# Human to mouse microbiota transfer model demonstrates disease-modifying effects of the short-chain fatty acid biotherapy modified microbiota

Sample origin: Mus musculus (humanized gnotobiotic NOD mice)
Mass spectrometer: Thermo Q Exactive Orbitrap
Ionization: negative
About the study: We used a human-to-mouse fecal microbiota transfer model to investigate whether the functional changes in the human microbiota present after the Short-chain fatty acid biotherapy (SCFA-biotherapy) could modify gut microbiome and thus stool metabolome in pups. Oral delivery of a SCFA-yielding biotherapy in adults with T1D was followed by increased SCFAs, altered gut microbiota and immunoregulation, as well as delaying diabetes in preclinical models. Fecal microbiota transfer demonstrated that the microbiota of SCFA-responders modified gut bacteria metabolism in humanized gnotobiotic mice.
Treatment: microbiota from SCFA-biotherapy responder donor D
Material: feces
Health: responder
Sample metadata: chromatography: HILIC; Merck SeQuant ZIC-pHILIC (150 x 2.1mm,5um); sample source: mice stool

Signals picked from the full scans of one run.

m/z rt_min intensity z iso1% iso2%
413.1308 15.46 5.4e5 - - -
394.1106 15.46 4.1e5 - - -
147.0492 15.46 3.2e5 - - -
271.0036 15.48 8.2e5 - - -
122.0245 15.48 5.8e5 - - -
149.9864 15.48 3.3e5 - - -
138.0558 15.48 3.2e5 - - -
246.0437 15.49 3.4e6 1 20 -
258.0380 15.49 3.2e6 - - -
244.0455 15.49 2.3e6 1 10 -
166.0142 15.49 1.3e6 - - -
236.0306 15.49 5.3e5 - - -
344.9972 15.49 4.2e5 - - -
217.0289 15.49 4.1e5 - - -
182.0455 15.51 1.9e6 1 9 -
466.1225 15.51 1.2e6 1 17 -
197.9751 15.51 4.6e5 - - -
287.0519 15.51 3.6e5 - - -
159.0534 15.52 5.6e5 - - -
149.5379 15.52 4.3e5 - - -
208.0283 15.52 4.2e5 - - -
203.1034 15.52 3.8e5 - - -
274.1042 15.54 1.3e6 - - -
206.9965 15.54 1.2e6 - - -
252.0541 15.55 7.4e5 - - -
402.1019 15.55 5.4e5 - - -
301.0863 15.55 3.8e5 - - -
293.0450 15.55 3.3e5 - - -
337.0941 15.57 7.3e5 - - -
421.0737 15.57 3.4e5 - - -
399.0453 15.57 3.3e5 - - -
419.1298 15.58 3.3e6 1 17 5
90.9711 15.58 1.3e6 - - -
557.1878 15.58 8.8e5 1 28 -
278.0878 15.58 3.3e5 - - -
432.1735 15.60 2.3e6 1 25 10
270.1204 15.60 9.2e5 - - -
270.0613 15.60 9.1e5 - - -
281.1252 15.60 7.5e5 - - -
264.0512 15.60 5.3e5 - - -
117.0094 15.60 4.1e5 - - -
449.1188 15.60 4.1e5 - - -
117.0057 15.60 3.8e5 - - -
225.0509 15.60 3.3e5 - - -
182.0126 15.61 3.4e6 1 5 5
257.1252 15.61 1.8e6 - - -
273.1451 15.61 1.2e6 - - -
171.0408 15.61 4.9e5 - - -
156.9433 15.61 3.8e5 - - -
286.1049 15.61 3.7e5 - - -
189.0513 15.61 3.2e5 - - -
272.0767 15.63 8.7e5 - - -
119.0232 15.63 5.5e5 - - -
193.0350 15.65 9.2e5 - - -
329.1466 15.65 5.6e5 - - -
117.0347 15.65 4.4e5 - - -
117.0119 15.65 4.0e5 - - -
99.0085 15.66 6.3e5 - - -
253.0564 15.66 5.1e5 - - -
167.0346 15.68 1.5e6 1 11 -
317.1464 15.68 1.3e6 1 20 -
207.0156 15.68 1.1e6 - - -
301.1513 15.69 2.1e6 - - -
148.0612 15.69 1.2e6 - - -
295.0667 15.69 6.6e5 - - -
260.1247 15.71 2.9e6 1 10 -
129.0191 15.71 2.6e6 1 6 -
443.1775 15.71 1.0e6 1 24 -
117.0104 15.71 5.0e5 - - -
303.1195 15.71 4.5e5 - - -
330.0948 15.72 8.2e5 1 14 -
210.0516 15.72 5.4e5 - - -
275.0662 15.72 5.1e5 - - -
117.0261 15.72 4.9e5 - - -
229.0824 15.72 4.8e5 - - -
132.0664 15.75 3.1e6 1 6 -
358.1612 15.75 1.4e6 1 17 -
296.0883 15.77 1.1e6 1 17 -
233.0774 15.77 1.1e6 1 14 -
168.9904 15.77 1.0e6 - - -
322.1139 15.77 8.7e5 1 17 -
241.0928 15.77 6.0e5 - - -
406.1176 15.77 5.1e5 - - -
172.5241 15.77 4.0e5 - - -
154.0508 15.78 9.9e5 - - -
260.0885 15.78 7.3e5 - - -
198.0405 15.78 4.3e5 - - -
232.0457 15.80 7.5e5 - - -
343.0887 15.80 5.3e5 1 21 -
266.0881 15.80 4.6e5 - - -
405.1143 15.81 2.7e6 - - -
210.9915 15.81 2.1e6 - - -
305.0876 15.81 1.6e6 - - -
251.0539 15.81 9.8e5 - - -
134.0470 15.81 6.8e5 - - -
215.0559 15.81 3.7e5 - - -
168.0298 15.81 3.5e5 - - -
369.1656 15.83 4.9e5 - - -
163.0398 15.83 3.3e5 - - -
221.0664 15.84 6.5e5 - - -
286.0678 15.86 1.8e6 - - -
301.1033 15.86 7.8e5 - - -
246.0727 15.86 5.8e5 - - -
365.0985 15.86 5.4e5 - - -
196.0702 15.86 4.6e5 - - -
337.0770 15.86 4.3e5 - - -
131.0824 15.87 3.0e6 1 5 -
315.1311 15.87 5.8e5 - - -
337.1249 15.87 4.2e5 - - -
357.1043 15.89 1.3e6 1 15 -
639.1079 15.90 1.3e6 1 26 8
468.1501 15.90 1.2e6 - - -
390.1146 15.90 5.4e5 - - -
334.1254 15.90 3.3e5 - - -
367.0871 15.92 7.5e5 1 16 -
321.1309 15.92 5.5e5 - - -
322.0773 15.92 5.1e5 - - -
241.0021 15.92 3.5e5 - - -
212.0442 15.92 3.2e5 - - -
363.0910 15.93 5.0e5 - - -
218.0125 15.95 1.6e6 1 8 -
230.0666 15.95 7.2e5 - - -
495.1684 15.95 5.9e5 - - -
204.9808 15.95 5.4e5 - - -
473.1497 15.95 5.2e5 - - -
223.0455 15.95 5.2e5 - - -
470.1482 15.95 5.1e5 - - -
181.0140 16.00 9.8e5 - - -
259.1409 16.01 4.7e5 - - -
313.1398 16.03 9.6e5 1 19 -
263.0770 16.03 4.4e5 - - -
195.0296 16.03 3.3e5 - - -
282.0645 16.04 8.5e5 - - -
160.0249 16.04 6.3e5 - - -
356.1934 16.04 3.3e5 - - -
271.1035 16.07 5.3e5 - - -
182.0093 16.07 3.8e5 - - -
265.0563 16.09 1.1e6 1 10 -
237.0071 16.09 6.7e5 - - -
231.1347 16.09 5.0e5 - - -
305.0812 16.10 6.6e5 1 27 -
217.0353 16.10 5.0e5 - - -
259.0226 16.12 1.0e6 - - -
232.0282 16.12 1.0e6 - - -
226.0466 16.12 6.3e5 - - -
349.1612 16.12 5.1e5 - - -
236.0231 16.12 5.1e5 - - -
258.0614 16.14 9.2e5 - - -
216.1350 16.14 4.7e5 - - -
281.1253 16.14 4.6e5 - - -
316.0793 16.15 5.6e5 - - -
239.0341 16.15 5.3e5 - - -
291.0721 16.15 4.6e5 - - -
286.0601 16.17 6.6e5 - - -
317.1466 16.17 5.1e5 - - -
259.1293 16.17 3.4e5 - - -
240.0510 16.18 2.4e6 1 10 -
240.0181 16.18 1.3e6 1 8 -
289.1399 16.18 6.9e5 - - -
221.0123 16.18 5.5e5 - - -
255.0506 16.18 4.9e5 - - -
243.0621 16.18 3.4e5 - - -
301.0561 16.18 3.3e5 - - -
293.0450 16.20 5.6e5 - - -
207.0507 16.20 4.6e5 - - -
321.0873 16.23 4.0e5 - - -
333.0589 16.24 1.0e6 - - -
132.0664 16.24 8.0e5 - - -
218.0666 16.24 7.3e5 - - -
421.1393 16.24 5.3e5 - - -
379.0637 16.24 5.1e5 - - -
167.9970 16.26 1.4e6 - - -
333.0820 16.27 4.0e5 - - -
332.1459 16.29 1.2e6 1 16 -
173.0089 16.29 8.3e5 - - -
343.0889 16.29 6.5e5 1 14 -
503.2459 16.29 5.1e5 1 26 -
210.0075 16.29 3.4e5 - - -
286.0024 16.31 5.1e5 - - -
323.0617 16.31 3.3e5 - - -
230.0302 16.38 2.7e6 1 9 -
291.1193 16.38 4.0e5 - - -
168.0300 16.40 9.9e5 1 8 -
130.5246 16.40 4.5e5 - - -
103.0035 16.41 3.3e6 1 4 -
381.2137 16.41 1.1e6 - - -
352.0879 16.41 6.5e5 - - -
287.1357 16.41 5.5e5 - - -
300.0124 16.43 3.7e5 - - -
260.1247 16.45 1.9e6 1 11 -
323.1454 16.48 1.9e6 - - -
276.0720 16.49 2.6e6 1 11 -
260.0340 16.49 1.2e6 1 11 -
327.0828 16.51 2.4e6 1 16 -
122.0245 16.51 4.2e5 - - -
251.1396 16.51 3.3e5 - - -
295.1294 16.54 6.8e5 1 20 -
261.1451 16.57 1.1e6 1 14 -
367.1977 16.57 1.0e6 1 20 -
270.0729 16.57 6.7e5 - - -
